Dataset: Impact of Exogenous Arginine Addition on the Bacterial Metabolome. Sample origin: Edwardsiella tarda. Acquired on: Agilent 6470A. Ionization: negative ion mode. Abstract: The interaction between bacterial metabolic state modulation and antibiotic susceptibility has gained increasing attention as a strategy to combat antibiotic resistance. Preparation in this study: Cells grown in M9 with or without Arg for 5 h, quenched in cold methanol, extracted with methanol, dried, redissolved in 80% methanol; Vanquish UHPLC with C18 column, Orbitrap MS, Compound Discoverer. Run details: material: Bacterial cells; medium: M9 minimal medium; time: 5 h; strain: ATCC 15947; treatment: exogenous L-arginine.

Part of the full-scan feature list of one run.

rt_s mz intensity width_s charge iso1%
99 173.9253 6.1e6 23 - -
99 144.9224 5.9e6 23 - -
101 116.9278 6.0e7 2 1 0
106 112.9846 5.3e8 8 1 2
106 248.9599 9.8e6 6 1 5
106 226.9778 8.5e6 5 1 4
109 112.9865 6.7e6 7 - -
109 285.9084 4.5e6 239 - -
109 113.0076 5.6e6 5 3 17
109 112.9634 4.9e6 3 - -
114 197.8072 4.1e6 17 - -
125 112.9846 9.2e7 6 - -
125 116.9274 5.3e7 16 - -
131 128.0341 4.1e6 9 1 6
132 112.9846 6.6e7 5 - -
135 112.9846 5.2e7 4 - -
135 116.9274 5.3e7 7 1 0
142 116.9274 4.9e7 6 - -
151 116.9274 4.9e7 7 - -
155 116.9274 4.6e7 9 - -
165 116.9274 4.5e7 11 - -
174 116.9274 4.3e7 4 - -
175 116.9274 4.6e7 1 - -
189 116.9274 4.3e7 8 1 0
192 116.9275 4.1e7 1 - -
193 116.9276 4.0e7 1 - -
197 116.9274 4.1e7 9 - -
208 116.9274 4.0e7 12 - -
222 116.9274 3.9e7 11 1 0
236 116.9275 3.8e7 4 - -
241 116.9275 3.7e7 6 1 0
256 116.9278 3.5e7 3 - -
260 116.9278 3.5e7 1 - -
279 116.9277 3.2e7 4 - -
282 127.0138 5.0e6 303 1 5
283 116.9274 3.2e7 15 - -
292 513.5930 6.9e6 5 2 41
292 999.3072 7.1e6 5 2 78
292 948.7659 5.2e6 5 2 86
292 1080.3345 4.6e6 4 2 90
293 918.2806 1.1e7 4 2 80
293 867.7393 7.0e6 6 2 71
294 756.2290 4.8e7 5 2 65
294 837.2540 2.0e7 5 2 71
294 675.2007 2.9e7 5 2 56
294 1351.4073 4.6e6 4 1 56
295 594.1726 5.4e6 4 2 52
295 1189.3545 4.1e6 4 1 51
296 274.0932 6.4e6 4 1 11
297 523.1691 2.9e7 5 1 25
297 477.1722 5.5e6 4 1 22
298 1192.4364 2.0e7 4 2 115
299 730.2447 1.1e7 4 1 36
300 619.2370 5.2e6 9 1 31
300 134.8832 5.0e6 2 - -
302 1213.4453 2.7e8 4 2 109
302 1224.4294 3.2e7 5 2 114
302 134.8835 1.3e7 4 - -
302 134.8278 1.2e7 4 - -
302 134.9391 8.0e6 4 - -
302 1235.4201 4.7e6 5 2 122
303 116.9273 9.2e6 2 - -
303 529.6060 4.6e6 6 2 45
304 179.0341 8.6e6 9 1 10
305 717.2961 1.5e7 4 1 35
305 920.3762 1.1e7 4 1 44
305 336.0947 4.3e6 8 1 13
306 354.1061 2.5e7 6 1 15
308 403.5561 1.1e7 6 2 30
310 728.1545 1.3e7 6 1 27
310 368.1212 5.1e6 4 1 14
312 474.1730 4.2e6 4 1 21
314 236.0787 4.8e6 4 1 9
315 151.0392 5.0e6 4 1 8
316 430.0114 7.7e6 14 2 30
317 368.1215 9.8e6 4 1 14
317 181.0501 1.1e7 4 1 10
318 145.0497 7.8e6 4 1 6
320 171.0114 1.4e7 5 1 8
320 570.3259 4.2e6 4 1 26
320 399.1002 1.9e8 4 1 16
320 467.0870 8.5e6 4 1 16
320 650.3165 4.4e6 5 1 32
321 699.2969 4.8e6 4 1 36
322 293.1006 5.7e6 4 1 11
324 206.0456 1.0e7 4 1 11
325 137.0235 1.3e7 4 1 7
325 209.0036 4.0e6 24 - -
326 235.9258 8.8e6 58 1 4
326 499.1240 1.0e7 5 1 21
327 326.2085 4.2e6 6 1 19
329 165.0186 2.5e7 5 1 9
329 505.2304 4.4e6 4 1 26
330 144.0657 1.9e7 5 1 6
331 194.9880 6.0e6 16 - -
331 175.0605 3.2e7 4 1 8
331 130.9914 8.4e6 18 - -
331 525.1613 6.1e6 4 1 28
332 121.0284 9.7e7 2 1 1
332 159.0653 6.1e6 4 - -
332 530.2833 4.1e6 4 1 26
332 419.1573 1.6e7 4 1 23
332 277.1225 5.8e6 4 1 13
333 226.9944 7.8e6 24 1 5
333 401.2402 6.2e6 4 1 22
334 121.0285 3.8e8 3 1 0
334 122.0316 2.9e7 4 1 3
335 129.0547 1.3e8 5 1 8
335 178.0501 8.5e6 5 1 8
335 340.2238 6.8e6 4 1 19
335 426.1896 4.3e6 4 - -
335 197.0425 1.1e7 5 1 7
335 255.0522 6.7e6 5 1 12
335 587.3048 4.7e6 4 1 34
335 486.2568 4.4e6 4 1 26
336 400.1740 1.4e7 5 1 16
336 241.0101 6.8e6 24 1 8
336 368.1477 4.9e6 4 1 18
337 186.1131 3.7e7 4 1 10
337 157.0497 7.1e6 4 - -
337 163.0393 3.6e7 6 1 10
337 383.1588 1.4e7 5 1 15
338 135.0440 7.2e6 4 1 9
338 231.0272 6.2e6 6 1 11
338 167.0341 5.9e6 4 - -
338 358.1984 6.7e6 4 1 18
339 371.1475 5.9e6 5 1 14
340 354.1323 5.8e6 6 1 16
340 158.0813 5.0e6 5 - -
340 435.1295 6.5e6 4 1 22
341 149.0235 1.4e7 5 1 8
341 172.0971 7.5e6 5 1 9
341 212.9789 2.4e7 5 1 4
341 329.1240 5.0e6 4 1 21
342 168.9887 4.5e7 5 1 4
342 558.3146 1.7e7 4 1 29
343 195.0631 5.0e6 4 - -
343 173.0812 1.9e7 4 1 9
343 197.0814 1.7e7 4 1 11
343 153.0911 1.1e7 4 1 9
343 265.0692 5.1e6 4 - -
344 157.0861 1.0e7 4 1 9
344 273.0167 7.4e6 19 1 8
344 299.0784 7.3e6 4 1 13
344 131.0704 3.2e7 4 1 7
344 199.0580 4.3e6 4 - -
345 165.0550 4.2e7 4 1 11
345 233.0428 5.8e6 4 - -
345 119.0490 4.1e6 4 - -
346 183.0657 7.8e7 4 1 11
346 144.0445 2.3e7 4 1 10
346 139.0754 1.6e7 4 1 9
346 251.0535 5.9e6 4 1 11
346 273.0355 4.8e6 4 - -
347 283.0836 1.0e7 4 1 14
348 200.1286 6.6e6 4 - -
348 170.9865 4.2e6 22 - -
349 221.9464 1.7e7 75 - -
349 259.0010 1.2e7 19 1 7
349 518.6185 8.9e6 10 2 46
349 230.0818 4.4e6 4 1 15
350 171.0655 2.3e7 4 1 9
350 244.9851 1.2e7 7 1 7
350 127.0752 5.5e6 4 - -
351 180.9885 1.4e7 8 1 4
351 168.1021 9.4e6 4 1 11
352 319.0012 5.4e6 43 - -
352 230.9882 4.6e6 11 - -
352 307.0009 4.4e6 51 - -
352 323.0131 9.1e6 26 1 10
352 193.0499 5.8e6 5 - -
352 305.0226 5.5e6 23 - -
353 138.0186 5.7e7 4 1 7
354 241.0729 2.8e7 4 1 13
354 277.0666 7.9e6 4 - -
354 309.0603 5.3e6 4 - -
354 187.0969 1.4e8 4 1 11
354 209.0791 4.3e7 4 1 9
354 276.9914 9.8e6 13 1 7
354 125.0959 6.5e6 4 - -
354 173.0809 6.0e6 4 - -
355 116.9274 5.0e7 148 - -
355 291.0072 1.2e7 21 - -
355 192.9885 8.5e6 15 - -
355 117.9274 6.1e6 144 - -
355 171.1019 7.7e7 4 1 11
355 186.1128 1.1e7 5 1 8
355 239.0896 8.9e6 4 - -
355 271.1162 6.2e6 4 - -
355 203.1281 6.1e6 4 - -
355 351.0078 5.7e6 35 - -
355 333.0174 4.1e6 31 - -
356 254.1007 6.9e6 5 1 14
356 337.0289 4.7e6 24 - -
356 144.0656 3.8e7 4 1 6
356 116.0494 2.6e7 4 1 9
356 178.0500 1.0e7 4 1 10
356 188.0709 5.6e6 4 - -
358 214.1443 2.1e7 4 1 12
358 183.0038 1.2e7 4 - -
358 246.9997 5.7e6 31 - -
358 228.9893 4.6e6 16 - -
360 137.0234 1.3e8 2 1 9
360 179.0341 4.4e6 5 - -
361 205.0114 1.1e7 4 1 8
361 262.9759 4.7e6 4 - -
361 297.0375 4.6e6 4 - -
362 298.9432 1.6e8 5 1 5
362 302.9843 5.3e6 4 - -
362 368.9984 4.9e6 39 - -
362 279.0064 4.3e6 16 - -
364 339.0073 5.9e6 36 - -
364 383.0141 4.6e6 37 - -
364 355.0196 7.3e6 27 1 11
365 204.9885 5.5e6 23 - -
365 165.0547 4.5e6 4 - -
365 201.1126 2.0e7 4 1 11
365 308.9976 1.0e7 24 1 8
365 223.0945 6.3e6 4 - -
365 236.9949 4.1e6 24 - -
366 207.0656 5.0e6 4 - -
367 300.9913 4.2e6 44 - -
367 236.0958 8.0e6 5 - -
367 296.9972 7.3e6 7 - -
367 185.1175 4.7e6 4 - -
368 264.9909 7.4e6 10 - -
368 373.0102 8.1e6 32 - -
368 294.9819 4.3e6 7 - -
369 228.1603 4.3e7 4 1 13
369 514.2844 4.0e7 5 1 29
369 296.1477 5.8e6 4 - -
370 214.1443 5.9e6 4 - -
370 387.0259 5.3e6 27 - -
371 341.0037 9.3e6 33 - -
371 135.0440 4.6e6 5 - -
371 203.0319 4.1e6 5 - -
371 152.0343 7.4e6 4 - -
372 405.0165 6.9e6 29 - -
372 391.0010 6.2e6 34 - -
372 223.0971 5.2e6 4 - -
372 401.0045 4.8e6 44 - -
372 433.0110 4.8e6 38 - -
376 437.0228 4.8e6 33 - -
376 320.9974 4.3e6 30 - -
377 268.9839 4.3e6 7 - -
377 215.1284 2.1e7 4 1 11
377 340.1527 7.6e6 4 1 13
377 389.0047 4.5e6 33 - -
378 237.1104 6.8e6 4 - -
378 326.9883 4.7e6 30 - -
379 256.9851 6.3e6 7 - -
379 356.9983 6.1e6 29 - -
379 305.0026 4.5e6 36 - -
379 221.0813 4.1e6 4 - -
380 149.0597 6.9e6 4 - -
380 455.0137 4.9e6 36 - -
380 310.0142 4.3e6 4 - -
380 384.1790 4.1e6 4 - -
380 165.0913 2.9e8 4 1 12
380 211.0969 9.0e6 4 - -
380 199.1332 8.2e6 5 - -
380 179.0705 6.2e6 7 - -
382 242.1761 1.8e8 4 1 16
382 310.1635 2.6e7 4 1 16
382 264.1579 1.5e7 4 1 14
382 378.1507 5.8e6 4 - -
383 423.0074 5.9e6 39 - -
383 227.1284 1.1e7 4 1 14
383 358.9943 7.3e6 30 1 13
383 377.0037 4.6e6 22 - -
385 435.9575 2.7e7 5 1 7
385 289.1056 6.2e6 4 - -
386 426.1452 5.5e6 4 1 17
386 314.9878 4.1e6 10 - -
386 463.2832 2.6e7 29 - -
386 209.1541 1.3e7 4 1 12
386 253.1443 1.3e7 4 1 14
386 321.1316 6.2e6 4 1 18
386 211.1333 4.6e6 4 - -
387 374.2456 1.5e8 4 1 25
387 420.2510 6.1e7 4 1 25
389 193.0863 1.2e7 4 1 13
389 207.1021 1.2e7 4 1 14
389 464.2862 6.8e6 28 1 21
389 251.0920 4.2e6 4 - -
392 229.1441 9.6e6 4 1 14
394 484.2679 9.7e6 4 1 23
394 318.9805 4.7e6 7 - -
397 248.0973 5.3e6 4 - -
398 455.2414 6.9e6 8 - -
401 309.1707 7.8e6 4 1 18
402 514.2841 1.6e7 5 1 30
403 453.2856 4.9e6 7 1 30
404 293.1759 1.6e7 4 1 18
404 407.2801 9.1e6 7 1 28
404 236.1050 6.5e6 4 1 14
404 361.1632 6.2e6 4 1 20
404 239.1285 5.3e6 4 1 11
404 221.1542 4.2e6 4 - -
404 187.1331 4.2e6 4 - -
407 243.1599 8.7e6 4 1 12
410 263.1652 7.8e6 4 1 20
412 464.2418 2.1e7 5 1 23
412 270.2074 6.5e6 4 1 14
416 534.2449 9.4e6 4 1 26
417 466.2583 5.6e7 4 1 24
419 285.1265 3.4e7 6 1 16
419 435.2152 8.0e6 10 1 22
419 353.1133 4.6e6 5 1 15
421 194.0819 3.4e7 4 1 12
422 283.1914 4.5e6 4 1 19
423 287.2227 9.2e6 4 1 17
424 437.2312 2.0e7 10 1 21
430 112.9845 7.5e7 110 - -
430 248.9605 2.2e7 127 - -
430 180.9723 1.5e7 134 1 4
434 269.1311 6.9e6 5 1 15
434 352.2256 5.0e6 4 1 18
436 266.1034 1.1e7 4 1 14
440 233.1544 1.1e7 4 1 16
440 310.9308 4.2e6 113 - -
442 174.9554 1.7e7 138 - -
442 316.9479 1.7e7 113 1 6
442 384.9352 9.0e6 110 - -
442 242.9432 5.9e6 131 - -
442 452.9225 5.1e6 108 - -
442 144.9223 4.2e6 75 - -
443 463.2843 4.4e7 16 - -
445 464.2863 1.1e7 16 - -
445 531.2702 5.5e6 15 1 26
448 396.2156 1.6e7 4 1 19
455 269.2121 7.1e6 4 1 18
457 484.2327 3.8e7 6 1 23
457 112.9848 7.0e7 2 - -
458 396.2162 3.6e7 4 1 19
458 464.2025 5.9e6 4 1 21
461 221.1541 6.7e6 4 1 14
463 422.2320 9.8e7 5 1 24
463 490.2188 1.9e7 5 1 22
463 225.1855 7.7e6 5 1 16
463 558.2059 5.2e6 5 1 23
467 112.9845 6.8e7 14 - -
470 271.2277 4.3e6 6 1 16
470 453.2258 1.2e7 5 1 21
472 367.1886 5.4e6 5 1 19
474 422.2316 2.2e8 5 1 23
474 490.2191 3.3e7 5 1 23
474 558.2060 9.0e6 5 1 22
474 225.1854 6.2e6 5 1 14
474 626.1938 4.4e6 5 1 26
475 466.2577 3.5e7 4 1 23
475 130.9431 2.9e7 141 - -
475 534.2445 4.5e6 4 1 25
476 250.1447 1.2e7 4 - -
479 112.9846 6.2e7 2 - -
481 249.1529 7.0e7 7 1 14
481 317.1400 6.5e6 6 1 13
482 367.1887 5.8e6 6 1 16
484 453.2260 1.6e7 5 1 21
485 112.9845 6.2e7 17 - -
488 586.2999 9.4e6 5 1 26
488 497.2518 6.9e6 6 1 26
489 265.1481 1.6e8 6 1 13
489 333.1353 1.3e7 6 1 13
489 297.1525 5.6e6 14 1 18
492 393.2055 5.3e7 6 1 22
492 225.1854 6.6e6 6 1 16
492 461.1918 6.2e6 5 1 23
494 100.9324 1.1e7 154 - -
495 628.2092 7.3e6 8 1 27
497 560.2213 1.6e7 7 1 24
497 100.9323 1.2e7 2 - -
497 424.2472 1.6e9 5 1 19
497 227.2014 1.1e8 5 1 16
497 492.2347 1.0e8 6 1 23
497 849.5026 4.8e7 3 1 43
497 106.0616 1.9e7 5 - -
497 871.4842 1.6e7 3 1 41
497 524.1714 1.3e7 5 1 31
497 106.0639 6.8e6 5 - -
499 243.1958 6.4e6 4 1 15
499 586.2995 2.0e7 5 1 27
499 436.2455 7.1e6 6 1 22
501 437.2303 1.0e7 6 1 22
502 612.3154 8.7e6 6 1 32
502 393.2055 5.3e7 7 1 23
502 461.1918 4.9e6 5 1 21
502 242.9430 4.4e6 8 1 5
507 628.2093 5.4e6 4 1 27
507 554.2729 4.5e6 8 - -
507 492.2340 7.1e7 5 1 22
507 132.9222 1.2e7 9 - -
507 560.2211 1.2e7 4 1 26
508 424.2204 1.7e7 5 - -
508 424.3996 6.8e6 2 - -
508 871.4839 1.4e7 4 1 40
509 849.5025 8.6e7 4 1 45
509 426.8758 6.4e6 4 - -
509 421.6418 6.3e6 4 - -
509 1274.7571 5.0e6 3 1 60
